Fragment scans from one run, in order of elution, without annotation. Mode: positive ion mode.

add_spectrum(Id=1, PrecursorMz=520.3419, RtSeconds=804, ms2=[(475.2907, 12), (460.2536, 9), (421.2355, 8), (420.2288, 9), (419.2254, 60), (418.3520, 8), (394.3129, 8), (364.1585, 24), (363.1615, 100), (351.2408, 11), (333.1342, 9), (325.1140, 10), (308.1063, 17), (307.1026, 47), (300.9293, 10), (252.2854, 9), (252.0414, 11), (251.0406, 42), (211.1180, 9), (150.1182, 9), (128.1400, 11), (121.0931, 9)])

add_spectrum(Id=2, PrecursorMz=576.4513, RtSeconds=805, ms2=[(532.3994, 9), (531.3974, 16), (347.1989, 9), (346.2092, 13), (345.2010, 36), (301.1742, 7), (291.1938, 16), (274.1758, 7), (273.1800, 22), (268.9641, 6), (256.1648, 7), (203.1706, 9), (177.0181, 7), (169.1920, 13), (158.0655, 6), (125.0047, 10), (123.0047, 15), (115.0137, 7), (111.1135, 11), (104.9971, 100), (102.9109, 6), (59.9099, 7)])

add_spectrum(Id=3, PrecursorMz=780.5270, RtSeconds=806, ms2=[(780.5275, 11), (722.4603, 5), (721.4547, 9), (599.4811, 3), (597.4684, 12), (575.4841, 6), (185.0677, 5), (184.0668, 100), (146.9774, 16)])

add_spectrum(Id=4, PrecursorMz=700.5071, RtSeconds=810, ms2=[(698.9557, 7), (560.4824, 8), (558.4618, 7), (449.2344, 8), (443.7404, 7), (375.0949, 8), (369.1591, 7), (364.2482, 23), (338.2638, 31), (337.2617, 100), (306.2728, 8), (279.2612, 22), (278.2543, 8), (277.0652, 8), (266.2780, 7), (219.2049, 8), (164.1500, 8), (140.0626, 7), (135.1114, 7), (123.1154, 8), (121.1056, 7), (112.1090, 7)])

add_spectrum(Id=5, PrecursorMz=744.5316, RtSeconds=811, ms2=[(605.5232, 17), (604.5189, 51), (603.5149, 100), (601.4966, 18), (341.2938, 9), (339.2737, 6), (310.2957, 4), (308.2854, 6), (306.2719, 9), (268.2629, 6), (267.2610, 6), (265.2393, 12), (263.2304, 5), (263.2006, 5), (247.2292, 4), (184.0665, 25), (175.1397, 5), (151.1424, 7), (149.1268, 7), (137.1291, 8), (135.1125, 6), (95.0813, 10)])

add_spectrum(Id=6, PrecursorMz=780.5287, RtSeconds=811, ms2=[(780.5297, 14), (722.4677, 3), (721.4506, 5), (598.4693, 3), (597.4658, 13), (576.4871, 5), (575.4849, 6), (185.0669, 5), (184.0666, 100), (146.9758, 20)])

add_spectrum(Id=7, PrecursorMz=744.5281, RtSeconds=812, ms2=[(605.5197, 12), (604.5162, 56), (603.5133, 100), (602.5068, 5), (601.4916, 13), (482.3081, 4), (341.2929, 5), (337.2598, 9), (310.3005, 7), (306.2667, 5), (279.2549, 5), (267.2556, 9), (265.2423, 11), (263.2242, 8), (249.2471, 6), (246.2819, 4), (184.0655, 19), (137.1274, 5), (123.1102, 8), (121.0933, 5), (109.0966, 11), (97.0956, 5)])

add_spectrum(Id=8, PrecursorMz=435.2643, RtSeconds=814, ms2=[(395.3216, 8), (331.3790, 8), (327.2164, 10), (313.1428, 11), (308.1678, 7), (305.1325, 7), (299.1791, 7), (270.3039, 8), (240.2144, 9), (184.8756, 14), (176.0627, 8), (171.0192, 10), (170.0176, 9), (169.0157, 100), (155.0742, 10), (153.0781, 10), (149.0216, 11), (131.0011, 8), (126.0994, 9), (112.9929, 36), (109.1047, 14), (98.9801, 10)])

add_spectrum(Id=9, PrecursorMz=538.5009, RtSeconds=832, ms2=[(522.5049, 6), (284.2846, 3), (283.2728, 5), (282.2690, 18), (266.2719, 4), (265.2624, 17), (264.2596, 100), (256.2531, 6), (252.2584, 15)])

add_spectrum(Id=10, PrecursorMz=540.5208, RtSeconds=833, ms2=[(523.5112, 5), (522.5097, 17), (284.2873, 11), (283.2721, 9), (282.2714, 14), (266.2747, 8), (265.2637, 25), (264.2607, 100), (256.2564, 8), (252.2606, 7)])

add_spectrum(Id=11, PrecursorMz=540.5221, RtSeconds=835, ms2=[(524.5193, 5), (522.5145, 16), (521.4936, 3), (520.5029, 3), (504.5053, 4), (285.2906, 6), (284.2874, 12), (283.2914, 7), (282.2720, 21), (267.2777, 7), (266.2757, 7), (265.2650, 30), (264.2614, 100), (257.2688, 3), (256.2553, 10), (252.2599, 6), (123.1139, 3)])

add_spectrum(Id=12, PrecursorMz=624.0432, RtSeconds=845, ms2=[(624.0462, 5), (622.0389, 100), (558.0254, 5), (540.0139, 14), (477.9936, 5), (476.0011, 4), (455.9940, 4), (393.9729, 4), (331.9590, 5)])

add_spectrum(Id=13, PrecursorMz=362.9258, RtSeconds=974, ms2=[(361.2415, 15), (361.1545, 13), (343.1610, 17), (333.0766, 9), (332.1412, 10), (320.1390, 9), (280.1123, 9), (278.1374, 10), (271.1689, 9), (239.0630, 9), (227.9505, 13), (226.9521, 57), (213.1129, 10), (185.1050, 10), (183.0069, 10), (158.9631, 100), (131.0599, 10), (128.0417, 9), (107.0827, 14), (100.1075, 9), (90.9912, 11), (90.9737, 28)])

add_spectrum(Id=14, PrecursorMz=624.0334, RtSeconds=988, ms2=[(622.0284, 100), (558.0157, 5), (540.0060, 14), (477.9876, 6), (475.9937, 4), (455.9865, 4), (393.9680, 4)])

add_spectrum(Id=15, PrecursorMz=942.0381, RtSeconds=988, ms2=[(840.3890, 22), (824.5148, 18), (824.0160, 17), (823.5065, 19), (716.9425, 17), (716.4388, 36), (346.1440, 16), (277.1167, 18), (259.1013, 33), (242.1487, 16), (216.0964, 23), (215.1372, 21), (213.0837, 15), (205.0971, 16), (201.1236, 27), (199.0700, 21), (197.1270, 15), (187.0705, 17), (173.1252, 22), (129.1001, 39), (120.0800, 100), (104.0524, 20)])

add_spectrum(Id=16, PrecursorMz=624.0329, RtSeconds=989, ms2=[(622.0290, 100), (558.0159, 5), (540.0040, 14), (477.9885, 6), (393.9658, 4)])

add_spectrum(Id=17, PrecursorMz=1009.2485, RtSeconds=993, ms2=[(889.5295, 20), (889.0300, 20), (840.3825, 42), (824.5122, 18), (824.0078, 32), (823.5105, 28), (773.4807, 18), (716.9446, 21), (716.4471, 19), (630.4232, 20), (420.6966, 31), (317.1446, 29), (299.1318, 18), (286.1377, 19), (277.1168, 31), (259.1050, 36), (216.0966, 43), (187.1417, 24), (173.1278, 27), (136.0728, 21), (129.1015, 71), (120.0802, 100)])

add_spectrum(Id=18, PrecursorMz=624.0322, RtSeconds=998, ms2=[(622.0287, 100), (558.0164, 4), (540.0060, 12), (477.9875, 6), (475.9928, 4), (393.9694, 4)])

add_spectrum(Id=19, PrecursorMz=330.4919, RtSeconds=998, ms2=[(282.8869, 32), (264.8705, 33), (250.0635, 15), (248.8949, 18), (247.8612, 22), (246.8605, 17), (236.8755, 16), (226.8967, 20), (208.8808, 44), (204.8701, 15), (202.8695, 49), (201.8821, 16), (201.8624, 32), (200.8681, 64), (191.8837, 16), (190.8716, 100), (172.8601, 43), (158.9924, 16), (136.9339, 15), (127.8931, 15), (126.9036, 18), (63.0043, 15)])

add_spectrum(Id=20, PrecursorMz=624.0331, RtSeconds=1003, ms2=[(622.0285, 100), (558.0140, 4), (540.0046, 12), (477.9882, 5), (393.9698, 4)])

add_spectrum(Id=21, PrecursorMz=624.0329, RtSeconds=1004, ms2=[(622.0289, 100), (558.0154, 6), (540.0048, 12), (477.9880, 6), (475.9918, 3), (455.9868, 4), (393.9687, 3)])

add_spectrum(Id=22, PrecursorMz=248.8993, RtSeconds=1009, ms2=[(230.8904, 12), (219.9028, 12), (216.0728, 11), (208.8709, 12), (192.8596, 10), (190.8707, 10), (188.9103, 12), (183.9274, 12), (174.9011, 21), (157.8964, 12), (153.8808, 10), (148.0825, 14), (143.8771, 13), (137.9639, 12), (133.9698, 19), (128.8683, 10), (127.0895, 10), (124.0857, 18), (118.9549, 15), (115.9573, 100), (112.9512, 11), (97.9669, 14)])

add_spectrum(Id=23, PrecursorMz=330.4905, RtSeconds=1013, ms2=[(282.8784, 21), (279.7989, 17), (264.8720, 20), (253.3146, 14), (251.8361, 14), (246.8608, 31), (236.8728, 15), (235.8662, 19), (226.8920, 78), (221.8851, 20), (217.8563, 14), (208.8806, 46), (202.8701, 41), (201.8620, 17), (191.8727, 16), (190.8697, 100), (173.8596, 22), (172.8594, 38), (156.8863, 22), (146.9067, 14), (142.8679, 14), (118.9180, 15)])

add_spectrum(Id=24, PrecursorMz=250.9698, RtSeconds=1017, ms2=[(247.8177, 11), (235.8636, 8), (225.1035, 8), (211.8566, 10), (206.8350, 10), (194.9133, 8), (190.8660, 10), (185.9331, 12), (179.8684, 9), (167.9221, 11), (156.9860, 11), (152.9402, 9), (149.9056, 10), (144.9162, 9), (133.9708, 19), (117.9596, 17), (115.9582, 100), (111.9878, 11), (99.9841, 9), (98.0101, 12), (93.9075, 10), (93.0964, 12)])

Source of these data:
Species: Homo sapiens
MS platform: maXis
Material: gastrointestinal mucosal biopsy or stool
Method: aqueous extract, maXis
Title: Human dataset
Tags: Human, Gastrointestinal tract
MassIVE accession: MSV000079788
